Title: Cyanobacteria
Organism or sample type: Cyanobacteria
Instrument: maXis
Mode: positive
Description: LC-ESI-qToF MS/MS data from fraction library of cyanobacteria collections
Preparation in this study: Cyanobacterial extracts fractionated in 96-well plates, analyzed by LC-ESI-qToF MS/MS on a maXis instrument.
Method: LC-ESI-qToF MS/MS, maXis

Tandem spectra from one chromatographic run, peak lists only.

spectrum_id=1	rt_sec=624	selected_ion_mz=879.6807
563.5074	10;
498.3373	8;
473.0961	9;
472.1079	8;
471.3658	7;
471.1023	11;
470.3690	9;
469.3642	16;
456.8254	6;
453.3491	11;
452.3563	39;
451.3523	100;
411.2927	7;
354.0154	6;
336.2435	6;
226.9517	15;
200.9481	6;
173.1407	6

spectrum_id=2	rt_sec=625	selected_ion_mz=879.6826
851.5317	6;
701.4899	7;
563.4913	6;
549.7764	6;
498.3531	6;
473.1085	14;
471.1074	10;
469.3659	36;
453.3593	10;
452.3598	22;
451.3542	100;
384.2865	6;
350.2686	6;
345.2289	7;
315.1940	6;
265.9578	7;
226.9460	12;
145.0981	6

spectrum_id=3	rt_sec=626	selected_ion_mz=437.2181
435.2885	35;
435.2174	12;
434.4089	11;
434.2904	100;
375.2741	23;
374.2662	15;
367.8100	10;
320.8723	9;
318.1608	10;
301.9748	9;
300.9617	9;
255.0356	9;
252.8751	10;
185.8935	8;
173.0778	10;
154.1203	10;
149.0209	8;
144.1029	11

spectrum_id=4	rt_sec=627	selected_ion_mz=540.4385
538.5975	29;
537.6171	44;
537.5798	32;
524.4314	18;
523.5163	22;
523.4360	29;
506.4998	25;
505.4928	27;
487.4827	22;
471.3728	24;
398.3055	28;
397.2945	100;
372.1454	18;
347.1786	19;
345.3543	21;
293.1347	28;
271.1557	38;
226.9505	21

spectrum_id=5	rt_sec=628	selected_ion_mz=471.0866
469.3848	100;
469.2850	79;
427.2809	25;
401.1998	32;
358.9133	24;
337.1385	26;
270.9737	48;
265.9630	29;
213.1592	23;
200.9537	30;
198.9928	26;
195.0998	33;
184.9751	26;
172.1162	43;
158.9660	30;
141.0125	25;
135.0016	26;
116.0528	49

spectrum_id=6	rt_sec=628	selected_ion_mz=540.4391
538.5854	17;
537.6151	21;
524.4370	16;
523.4382	28;
506.4939	20;
505.4885	26;
455.4553	28;
398.2973	29;
397.2949	100;
320.1623	17;
319.1517	19;
293.1337	18;
281.1730	23;
271.1577	34;
265.9606	37;
256.2730	16;
233.2285	21;
121.1017	15

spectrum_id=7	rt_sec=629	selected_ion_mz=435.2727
433.3894	61;
433.2883	58;
433.2098	94;
433.1739	59;
391.4095	73;
375.2861	97;
375.2570	58;
374.2692	92;
365.3113	69;
327.9476	61;
228.9563	94;
185.8880	56;
184.8858	100;
163.9898	62;
149.0219	58;
141.1094	59;
136.1158	70;
135.0062	75

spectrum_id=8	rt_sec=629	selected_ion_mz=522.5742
519.3878	16;
456.8549	16;
452.2104	17;
398.3055	25;
397.2915	100;
395.1417	14;
325.2653	16;
283.2718	15;
272.0540	15;
271.1572	14;
270.3112	30;
254.2799	19;
250.9187	14;
189.1764	14;
184.1317	16;
177.0498	14;
158.9615	16;
121.0741	20

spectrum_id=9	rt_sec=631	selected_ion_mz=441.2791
439.2327	82;
438.7950	47;
438.3438	58;
438.2392	100;
423.4167	48;
377.2371	45;
375.3037	56;
358.1377	49;
352.2846	45;
347.1541	49;
308.8896	49;
306.8991	49;
279.1553	47;
257.0478	45;
253.0540	47;
243.2109	60;
217.1046	53;
171.0072	52

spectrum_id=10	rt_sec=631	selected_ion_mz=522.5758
519.3531	26;
519.3205	25;
489.8947	28;
486.2950	24;
428.2488	24;
423.0565	25;
398.3027	23;
397.2932	100;
386.1886	25;
291.2419	24;
282.0045	26;
271.3235	25;
271.1568	35;
270.3159	73;
177.1163	25;
165.0899	26;
151.0448	32;
147.0773	24

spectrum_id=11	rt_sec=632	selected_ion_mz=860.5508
857.6006	13;
856.5451	9;
834.4407	9;
803.7520	12;
522.3243	13;
521.3240	26;
520.3284	35;
442.3036	29;
441.2995	100;
406.2549	22;
366.2501	9;
362.9325	11;
264.9381	10;
226.9539	15;
217.1046	16;
207.1405	10;
158.9638	17;
149.1061	10

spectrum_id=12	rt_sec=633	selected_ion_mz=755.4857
753.5038	14;
752.5025	12;
752.4235	10;
668.7750	9;
557.3744	11;
478.3478	8;
406.2563	8;
405.2329	9;
404.2337	14;
391.2643	35;
390.2618	100;
388.2527	11;
375.2710	10;
374.2635	58;
350.2818	12;
236.0895	9;
226.9534	16;
222.1127	8

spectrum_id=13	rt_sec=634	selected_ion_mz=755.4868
753.5447	4;
753.4577	5;
557.3970	6;
441.2952	4;
392.2700	4;
391.2677	22;
390.2621	100;
389.2449	4;
388.2454	7;
376.2581	5;
375.2685	14;
374.2690	27;
365.1408	4;
236.0857	4;
226.9483	4;
180.0706	4;
166.0831	6;
142.0850	5

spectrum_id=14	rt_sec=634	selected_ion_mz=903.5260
871.5420	14;
663.3029	13;
662.3063	45;
661.3021	100;
660.3019	18;
601.2822	13;
577.2695	7;
576.2725	31;
575.2657	62;
548.2706	6;
547.2652	14;
520.2429	11;
517.2711	9;
516.2467	15;
515.2452	20;
459.2106	12;
227.9524	7;
226.9516	22

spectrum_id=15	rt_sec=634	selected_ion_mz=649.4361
647.5075	68;
647.4493	85;
447.9117	100;
444.8613	53;
442.3154	67;
442.2820	69;
430.9417	61;
429.2583	59;
379.9191	71;
375.2514	96;
330.2363	75;
312.8465	64;
282.2888	59;
209.2106	55;
198.1240	67;
172.1188	60;
158.9635	85;
151.0707	58

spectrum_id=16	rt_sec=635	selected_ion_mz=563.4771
561.3914	100;
561.3196	15;
560.4316	9;
559.9036	11;
547.3418	7;
447.9058	7;
441.2988	8;
430.9105	48;
362.9236	58;
358.9625	8;
294.9398	26;
288.9490	17;
226.9522	31;
200.1002	7;
191.1518	7;
179.1129	7;
158.9608	12;
134.9971	10

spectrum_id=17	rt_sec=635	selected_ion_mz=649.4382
647.4698	68;
515.8848	78;
497.2847	61;
473.1269	54;
390.2613	100;
375.9474	55;
375.2509	67;
347.0316	63;
322.2515	57;
277.2305	60;
229.1059	54;
226.9498	86;
181.1234	53;
174.9412	60;
167.0666	53;
166.0831	53;
158.9635	56;
130.1615	59

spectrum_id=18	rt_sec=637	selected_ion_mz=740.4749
738.4883	98;
737.5208	16;
737.4462	16;
736.5365	28;
702.8741	21;
655.3976	17;
566.8925	19;
550.4858	19;
464.8932	17;
430.9200	21;
376.2491	49;
375.2504	100;
350.2820	17;
296.2725	18;
265.9643	20;
226.9555	35;
158.9657	28;
143.0921	17

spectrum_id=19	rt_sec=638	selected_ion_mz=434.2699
432.7646	36;
432.3752	31;
432.3387	37;
432.2719	52;
432.2360	51;
431.2719	60;
431.2222	34;
402.7797	43;
374.2667	58;
359.2076	34;
336.2904	41;
265.9623	34;
232.9979	38;
227.0748	37;
226.9522	100;
178.1105	30;
158.9610	48;
144.1002	34

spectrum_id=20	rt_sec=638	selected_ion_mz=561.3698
559.4989	11;
559.4288	100;
558.5553	19;
558.4161	42;
446.0888	12;
434.3056	11;
388.2765	15;
374.2719	10;
357.1518	10;
307.9288	11;
293.1407	10;
284.8817	11;
260.1189	10;
227.1947	10;
222.1106	10;
150.1237	13;
142.0825	12;
100.8707	11

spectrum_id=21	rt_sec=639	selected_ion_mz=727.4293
725.5311	100;
725.4479	87;
695.3810	78;
685.4357	92;
592.8329	83;
590.8389	77;
456.0988	83;
442.0599	83;
420.2621	85;
389.2245	88;
376.2485	90;
369.0896	82;
365.2432	85;
347.2227	95;
306.1362	87;
289.1825	87;
244.1301	88;
228.9734	87

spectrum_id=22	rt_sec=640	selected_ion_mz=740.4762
738.4808	19;
737.4963	10;
542.3796	13;
432.0939	8;
430.9183	8;
388.2528	10;
378.8264	9;
376.2532	21;
375.2502	100;
370.9798	8;
367.2584	10;
311.9247	8;
265.9671	8;
226.9503	16;
207.1889	8;
197.9753	8;
182.1072	8;
158.9641	13

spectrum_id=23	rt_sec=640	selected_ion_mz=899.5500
871.5310	7;
663.3144	8;
662.2997	35;
661.3007	100;
660.2911	10;
576.2644	24;
575.2631	52;
547.2767	8;
519.2338	6;
516.2433	10;
515.2415	47;
494.2646	7;
487.2382	6;
481.5552	8;
480.5511	16;
462.2415	7;
460.2207	6;
421.2389	6

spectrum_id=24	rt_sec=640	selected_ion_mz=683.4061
681.5136	69;
681.4545	59;
680.8979	69;
680.4698	55;
654.4299	69;
613.3454	100;
531.2891	54;
500.9111	54;
467.3025	54;
399.2097	64;
390.8389	54;
350.2669	57;
284.2705	59;
267.1313	65;
265.1483	57;
256.9613	58;
231.0884	54;
226.9524	90

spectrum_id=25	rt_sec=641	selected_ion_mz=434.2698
375.2773	43;
374.2691	78;
367.2798	45;
300.9720	47;
265.1548	64;
232.8974	43;
228.9583	45;
226.9505	100;
221.1922	44;
210.1173	41;
184.9074	42;
171.0604	44;
165.0181	41;
161.0175	41;
160.9695	41;
152.1090	41;
144.1004	62;
133.0875	44

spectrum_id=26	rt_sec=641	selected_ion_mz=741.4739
739.9037	15;
739.5737	25;
739.4750	15;
738.4979	22;
738.0217	15;
543.3816	17;
542.3798	37;
472.8987	17;
390.2595	16;
388.2356	16;
376.2496	21;
375.2523	100;
375.0296	14;
362.9158	18;
352.2729	21;
243.9496	17;
226.9504	53;
150.1304	15

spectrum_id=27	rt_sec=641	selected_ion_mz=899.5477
896.6478	11;
886.5585	8;
871.5303	9;
662.3063	38;
661.3019	100;
593.2775	12;
576.2713	17;
575.2643	58;
520.2426	8;
517.2544	9;
516.2455	13;
515.2443	33;
481.5450	17;
480.5508	10;
473.2365	16;
462.2543	8;
226.9518	17;
158.9615	11

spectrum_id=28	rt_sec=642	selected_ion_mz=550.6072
548.4274	58;
547.8514	8;
547.7490	7;
547.4246	100;
546.4142	14;
543.8818	7;
531.6514	7;
509.3126	7;
481.2634	11;
443.3095	7;
441.3086	8;
298.3484	16;
293.1439	7;
266.0431	9;
226.9576	6;
173.0699	7;
130.1570	20;
127.0389	7

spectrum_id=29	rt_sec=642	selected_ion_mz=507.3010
505.3928	17;
504.3079	8;
499.8742	9;
475.3794	9;
474.8157	8;
458.3232	9;
443.3251	12;
442.3020	12;
441.2990	100;
439.2446	9;
439.1531	8;
438.2278	8;
437.2383	20;
414.7818	11;
371.7657	10;
350.2892	9;
341.2039	9;
283.1915	9

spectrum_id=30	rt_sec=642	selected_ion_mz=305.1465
303.1849	41;
303.1453	100;
303.1056	56;
303.0743	64;
245.1320	44;
245.1102	44;
212.2424	47;
211.8339	45;
176.2039	62;
170.9981	49;
158.9617	84;
153.1709	65;
113.0592	48

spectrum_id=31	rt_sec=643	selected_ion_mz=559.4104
557.4309	100;
557.3102	41;
544.4763	25;
496.3534	30;
495.9191	23;
425.8886	33;
419.2592	24;
372.2495	36;
352.9044	22;
333.1688	31;
292.1400	26;
291.1649	23;
265.9706	30;
232.9826	26;
232.1270	22;
175.1438	24;
150.1303	54;
130.1569	24

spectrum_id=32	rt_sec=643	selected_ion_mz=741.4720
739.5875	53;
739.4953	78;
738.4990	100;
737.5051	62;
673.9030	49;
640.4538	35;
542.3800	54;
500.2749	34;
447.8973	35;
388.2488	41;
376.2563	45;
375.2514	50;
360.2458	38;
344.2206	34;
228.9523	35;
226.9583	39;
159.9716	37;
150.1256	61

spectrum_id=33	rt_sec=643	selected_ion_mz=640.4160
558.2194	30;
511.2094	28;
471.1139	29;
465.2236	34;
423.9201	30;
303.1124	30;
300.9840	40;
291.1106	30;
284.2643	46;
283.2610	100;
282.9573	28;
255.2277	30;
250.1034	47;
249.1447	30;
150.1256	28;
123.0458	33;
117.0905	30;
115.1119	28

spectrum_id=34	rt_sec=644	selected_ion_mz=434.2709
432.3988	43;
432.2729	100;
431.7711	50;
392.2715	41;
375.2902	59;
374.2641	63;
321.1483	39;
320.8692	53;
312.3091	38;
252.8759	39;
231.0912	45;
227.9540	70;
226.9511	70;
194.9996	43;
184.8840	42;
179.1010	38;
172.1131	39;
133.0897	37

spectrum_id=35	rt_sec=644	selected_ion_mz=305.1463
303.1915	100;
303.1049	37;
298.7015	44;
291.1985	45;
285.1049	34;
261.1301	40;
212.2334	55;
153.0993	43;
138.0490	52

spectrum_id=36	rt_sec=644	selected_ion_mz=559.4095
557.4197	100;
557.3071	29;
492.4554	21;
472.9530	20;
433.2606	20;
357.1384	26;
355.2512	23;
347.1830	20;
333.1793	20;
326.2130	21;
320.1417	20;
319.1549	25;
282.1476	30;
252.8794	22;
222.1102	20;
200.1111	25;
150.1266	28;
112.0457	22

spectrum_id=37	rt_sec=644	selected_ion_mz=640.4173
638.4575	100;
637.9982	57;
637.3049	47;
619.7584	47;
576.4240	46;
506.2413	51;
469.3773	45;
436.9581	51;
430.8992	79;
372.2507	98;
339.1745	48;
284.2686	76;
283.2632	95;
283.0540	58;
224.0684	48;
184.9830	51;
149.1301	46;
136.0066	53

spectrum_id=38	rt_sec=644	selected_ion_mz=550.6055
548.8805	6;
548.4315	36;
547.4231	100;
533.4461	7;
482.8910	6;
481.2632	14;
407.2111	7;
397.3069	7;
335.1888	7;
311.7207	7;
309.1653	7;
265.9633	6;
226.9484	11;
158.9614	7;
155.0601	6;
136.1133	6;
130.1596	12;
112.0459	7

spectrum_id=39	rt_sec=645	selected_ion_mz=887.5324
885.5815	51;
885.5389	56;
885.3070	44;
885.1515	44;
884.6094	45;
876.9727	40;
828.5441	46;
827.5438	76;
608.2668	41;
593.2817	46;
579.2267	45;
533.2559	46;
520.3304	52;
465.4104	44;
455.3083	47;
406.2552	48;
336.2624	57;
226.9521	100

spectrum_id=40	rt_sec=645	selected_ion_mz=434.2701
432.2682	48;
431.2630	37;
395.1891	35;
390.2491	28;
387.3775	32;
374.2644	100;
372.8520	28;
327.2237	31;
320.8594	40;
313.3000	30;
300.0442	37;
280.0963	30;
232.9794	28;
227.9507	56;
226.9486	51;
217.0808	32;
205.1179	32;
184.8992	32

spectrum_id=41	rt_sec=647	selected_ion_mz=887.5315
885.5834	52;
870.5511	56;
857.5057	56;
828.5530	60;
827.5443	82;
811.5452	50;
594.2596	42;
593.2728	100;
575.2715	42;
521.3331	42;
515.2428	43;
466.4351	47;
465.3796	58;
441.3016	92;
362.9219	48;
226.9521	74;
180.1521	42;
158.9646	44

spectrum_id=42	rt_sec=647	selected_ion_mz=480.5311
478.7892	6;
478.3018	8;
477.3082	16;
444.3072	6;
442.3018	32;
441.2947	100;
429.2592	6;
412.2359	6;
342.2547	6;
295.0501	6;
291.1876	7;
216.9278	6;
195.1770	6;
187.0638	7;
184.0691	6;
125.1041	7;
123.1138	6;
113.0947	6

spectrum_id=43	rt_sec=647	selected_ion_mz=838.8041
835.5403	11;
771.8539	11;
702.8574	25;
672.3416	11;
627.2184	11;
583.8837	12;
568.0704	13;
566.8864	28;
521.3286	11;
498.8998	20;
447.9251	12;
441.2939	21;
430.9164	14;
362.9260	31;
332.2406	14;
226.9500	100;
215.1295	10;
158.9594	14

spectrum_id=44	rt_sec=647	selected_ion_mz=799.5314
797.5364	100;
796.5559	36;
795.5106	40;
760.6744	33;
729.4590	36;
596.3718	28;
511.2660	31;
498.9033	48;
442.3008	46;
441.2934	32;
406.2833	31;
392.2234	29;
378.2176	28;
375.3059	28;
325.2213	37;
226.9550	72;
158.9636	33;
129.9885	46

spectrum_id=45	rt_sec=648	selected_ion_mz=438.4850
435.2934	71;
435.1865	28;
389.1829	30;
376.2809	29;
371.1617	72;
357.7101	31;
325.0521	29;
321.8712	28;
315.1575	100;
273.8275	32;
252.8757	28;
243.2839	31;
238.9159	29;
214.2487	45;
179.1810	28;
173.0795	29;
107.9634	30;
95.0927	31

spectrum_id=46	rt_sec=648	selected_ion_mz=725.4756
723.4957	86;
723.1817	47;
722.5544	57;
722.4408	47;
685.4365	87;
657.0300	50;
562.3651	49;
536.3427	50;
391.2737	49;
390.2614	65;
388.2455	100;
376.2346	72;
374.2303	66;
361.2489	66;
360.2443	51;
302.2454	49;
252.8731	65;
226.9488	50

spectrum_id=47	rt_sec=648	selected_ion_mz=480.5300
478.7752	10;
478.3366	13;
477.8223	12;
447.2592	13;
443.3090	26;
442.3001	49;
441.4551	13;
441.2944	100;
434.3071	12;
376.9720	10;
315.1481	10;
283.2838	15;
275.9055	10;
266.1037	10;
260.9298	10;
256.2999	10;
213.1407	11;
163.1468	13

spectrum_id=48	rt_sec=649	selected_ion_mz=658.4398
656.5081	100;
656.4427	89;
640.5056	61;
639.4939	56;
632.4448	58;
628.4086	58;
626.4203	58;
488.3428	92;
401.9432	53;
374.2538	72;
333.1654	59;
273.1070	62;
242.0721	53;
238.9097	54;
233.0785	62;
185.8925	58;
167.0913	61;
164.0731	61

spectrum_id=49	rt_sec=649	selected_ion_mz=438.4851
436.2964	87;
435.2935	100;
434.2848	35;
432.1503	31;
402.2350	36;
397.2272	36;
393.3193	32;
372.1745	52;
371.1632	79;
368.2819	33;
336.8254	32;
322.8504	31;
302.1767	34;
300.9619	42;
272.0629	36;
245.9415	34;
218.9013	31;
128.9607	46

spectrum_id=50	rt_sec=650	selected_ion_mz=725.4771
722.6280	78;
722.4868	65;
686.4203	56;
660.4830	57;
600.4207	64;
592.7991	65;
390.2572	68;
388.2552	85;
376.2622	66;
374.2750	86;
361.2615	70;
308.2172	57;
306.9053	57;
226.9534	77;
167.1867	63;
158.9635	100;
155.0696	65;
141.0994	74

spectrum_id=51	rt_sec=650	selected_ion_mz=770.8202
768.5056	27;
742.8914	18;
566.8873	46;
516.2622	17;
499.9018	19;
498.8951	35;
430.9167	45;
390.2605	23;
388.9323	19;
365.1844	18;
362.9203	30;
360.7536	20;
355.2915	18;
350.2669	24;
230.9757	17;
227.9563	19;
226.9517	100;
158.9631	46

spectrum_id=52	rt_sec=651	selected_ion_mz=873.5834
870.5793	15;
869.5688	17;
774.7755	10;
567.8999	11;
456.3178	26;
455.3106	100;
453.2909	12;
442.2981	36;
441.2967	93;
438.5026	24;
391.2641	13;
379.9143	18;
378.9145	10;
376.2664	11;
362.9244	17;
275.1433	11;
226.9547	42;
172.1145	10

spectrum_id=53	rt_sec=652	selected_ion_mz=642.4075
640.5872	13;
640.4377	78;
640.3163	12;
639.4067	65;
576.8725	10;
576.3790	10;
504.9212	10;
471.0985	12;
463.2507	12;
389.2391	10;
373.2541	26;
372.2515	100;
351.2679	12;
312.3002	15;
283.2625	28;
226.9491	21;
219.0646	10;
218.9311	11

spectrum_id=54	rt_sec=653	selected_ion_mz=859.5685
857.6760	5;
719.8557	5;
664.9294	4;
625.8748	4;
471.1112	5;
443.3017	7;
442.3058	24;
441.2952	100;
439.5059	9;
438.5056	20;
430.9090	5;
363.9430	4;
362.9341	4;
315.1458	5;
270.9947	4;
243.9357	6;
228.9517	5;
226.9543	4

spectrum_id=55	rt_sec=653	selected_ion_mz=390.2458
388.3094	63;
388.1899	53;
387.1929	49;
372.2294	51;
371.2302	72;
366.3435	58;
364.3682	61;
338.2971	100;
319.3050	57;
252.8767	48;
225.1177	61;
223.1133	57;
222.1118	48;
204.1073	63;
166.0872	52;
133.0850	48;
108.0885	52;
107.0774	53

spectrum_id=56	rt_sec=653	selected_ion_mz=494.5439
492.5611	19;
492.4133	19;
491.4180	18;
477.2239	19;
456.3780	19;
456.3170	43;
455.3122	100;
453.3682	17;
451.7867	15;
443.4778	17;
362.9234	22;
311.2359	18;
242.2834	16;
226.9495	46;
222.9796	16;
158.9649	20;
157.1080	20;
116.0484	17

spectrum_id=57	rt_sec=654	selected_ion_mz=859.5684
857.5616	4;
855.6684	3;
855.5319	4;
497.9357	4;
456.3165	6;
455.3132	6;
443.3017	5;
442.2997	33;
441.2967	100;
439.5103	16;
438.4992	21;
430.9101	4;
336.2675	3;
315.1601	4;
306.1306	5;
294.9427	3;
265.9583	5;
226.9519	15

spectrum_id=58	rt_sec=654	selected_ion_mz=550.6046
547.5803	29;
547.4152	100;
537.4581	36;
520.3076	29;
516.3353	33;
482.2811	58;
481.2556	46;
471.0852	31;
397.2939	49;
372.1948	34;
348.9048	36;
345.2466	28;
271.1591	28;
265.9680	33;
226.2534	31;
137.0548	30;
130.1611	54;
129.9819	29

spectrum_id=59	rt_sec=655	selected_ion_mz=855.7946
855.8013	11;
851.5874	12;
838.8632	10;
583.8899	12;
455.3519	13;
442.3030	38;
441.2971	100;
439.5056	21;
438.5020	51;
430.9057	16;
427.2735	9;
362.9279	13;
306.1293	11;
242.9093	9;
226.9523	20;
158.9662	10;
133.0895	10;
133.0023	9

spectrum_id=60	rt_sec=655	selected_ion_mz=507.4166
505.4239	29;
505.3725	21;
505.3227	19;
504.3622	11;
475.3262	11;
466.4072	10;
459.2084	10;
442.2989	37;
441.2921	100;
440.7709	14;
437.2312	27;
371.1566	17;
306.9052	12;
291.8468	14;
288.9176	11;
288.1100	11;
232.9839	12;
111.0455	10

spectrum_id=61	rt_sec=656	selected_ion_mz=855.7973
853.5952	10;
853.5623	7;
851.5875	7;
796.9723	7;
785.6451	7;
651.8641	8;
583.8813	9;
455.3100	7;
445.2105	8;
442.3001	24;
441.2989	100;
439.5116	13;
438.5030	49;
434.2763	9;
421.2604	7;
306.1393	7;
243.9435	13;
226.9518	30

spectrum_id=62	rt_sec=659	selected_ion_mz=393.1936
391.2678	40;
391.1887	35;
390.2567	100;
373.2349	21;
362.1832	30;
355.2689	24;
347.2079	29;
340.3506	23;
329.3276	21;
292.1625	26;
262.8876	25;
222.1036	21;
172.1126	23;
161.1380	22;
159.1165	23;
158.9509	23;
133.0870	21;
121.1043	20

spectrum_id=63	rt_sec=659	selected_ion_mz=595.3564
593.3047	97;
592.4140	59;
546.3880	70;
461.9274	71;
456.3187	67;
418.3005	60;
389.2618	66;
358.2789	77;
296.3362	67;
294.2166	62;
253.2837	69;
227.1966	60;
226.9470	77;
184.8922	100;
183.9961	58;
156.0149	79;
124.0492	69;
118.0477	63

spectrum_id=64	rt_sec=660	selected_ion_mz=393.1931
391.3969	17;
391.2668	30;
391.2394	14;
391.1840	19;
390.2591	100;
390.1974	16;
340.3550	14;
336.2493	15;
323.1155	14;
282.2042	21;
266.2536	19;
251.1043	16;
226.9542	19;
209.1865	15;
172.1182	14;
158.9639	26;
149.0182	15;
90.9790	17

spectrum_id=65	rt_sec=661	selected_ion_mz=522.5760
520.4272	8;
520.3329	9;
519.4304	12;
519.2805	10;
518.5706	9;
518.0950	9;
480.5060	8;
465.5010	9;
457.3178	9;
456.3078	28;
455.3123	100;
390.2638	9;
388.8594	12;
351.1937	8;
270.3159	12;
226.9516	16;
210.1196	10;
105.0733	9

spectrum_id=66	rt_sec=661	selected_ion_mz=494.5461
492.3059	13;
491.3073	15;
457.3204	10;
456.3126	51;
455.3135	100;
455.1364	8;
448.8184	8;
426.3019	10;
385.2337	9;
362.9308	12;
351.1601	8;
271.3056	8;
270.3119	11;
243.2832	13;
242.2863	18;
227.0110	9;
226.9509	18;
158.9639	7

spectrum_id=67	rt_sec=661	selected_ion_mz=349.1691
347.2787	44;
347.2109	32;
347.1402	100;
346.3229	49;
346.2118	40;
301.7413	42;
281.2589	52;
267.2412	51;
213.0134	48;
129.9863	52;
123.1182	55;
107.9685	44

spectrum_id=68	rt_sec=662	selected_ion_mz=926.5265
922.0178	15;
908.5394	19;
907.5208	15;
726.4354	15;
684.2814	34;
683.2755	35;
597.2488	18;
546.3195	48;
545.3154	100;
531.3272	14;
530.3201	28;
495.5752	40;
494.5658	60;
390.2572	15;
374.2642	16;
362.9275	23;
265.9565	14;
226.9499	22

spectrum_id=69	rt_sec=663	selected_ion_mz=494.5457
491.3028	12;
464.2252	15;
457.1241	18;
456.3131	40;
455.3114	100;
428.2742	13;
408.7961	12;
318.7906	12;
318.0061	12;
280.7009	13;
271.3182	13;
270.3129	22;
256.3094	15;
242.2852	35;
226.9503	39;
210.1130	12;
158.9665	14;
120.9858	12

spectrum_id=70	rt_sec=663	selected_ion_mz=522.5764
519.5386	37;
519.4096	31;
519.3560	31;
503.2972	38;
485.7867	31;
464.4996	34;
456.3117	36;
455.3112	100;
446.3376	39;
438.2499	44;
300.8940	34;
284.2854	30;
271.3219	46;
270.3174	61;
254.2909	31;
239.7650	33;
201.2034	31;
184.8840	49

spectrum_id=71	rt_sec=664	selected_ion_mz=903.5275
873.5392	7;
664.3023	9;
663.3109	12;
662.3059	51;
661.3002	100;
660.2927	9;
593.2778	9;
576.2657	20;
575.2626	67;
547.2661	10;
543.2373	7;
516.2439	9;
515.2401	33;
498.8978	8;
487.2458	11;
473.2295	7;
459.2163	9;
226.9539	14

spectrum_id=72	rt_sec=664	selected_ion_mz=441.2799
439.5065	72;
439.2435	9;
439.1138	5;
438.5027	100;
438.2378	13;
371.1624	13;
334.9767	4;
331.1679	5;
317.1632	4;
315.1539	7;
315.0762	4;
244.2969	4;
242.3015	5;
230.1781	4;
215.2753	4;
214.2519	4;
212.2473	5;
135.0126	5

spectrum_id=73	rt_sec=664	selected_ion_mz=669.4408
667.4706	41;
667.4016	24;
666.9731	24;
666.4456	24;
665.7493	23;
519.6807	24;
350.2636	33;
336.2487	26;
311.2909	100;
287.1278	25;
265.9578	45;
261.1358	31;
259.1656	23;
243.9487	24;
226.9490	98;
192.1259	33;
158.9634	33;
131.1615	24

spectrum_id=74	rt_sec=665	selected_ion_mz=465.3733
463.7883	42;
463.3020	100;
425.3080	31;
419.3143	30;
362.9144	33;
331.1643	28;
329.2170	32;
313.6794	31;
293.1871	29;
280.2719	30;
265.9643	26;
259.9166	30;
244.1165	27;
226.9509	48;
150.1250	28;
149.0247	51;
146.1034	30;
127.1416	31
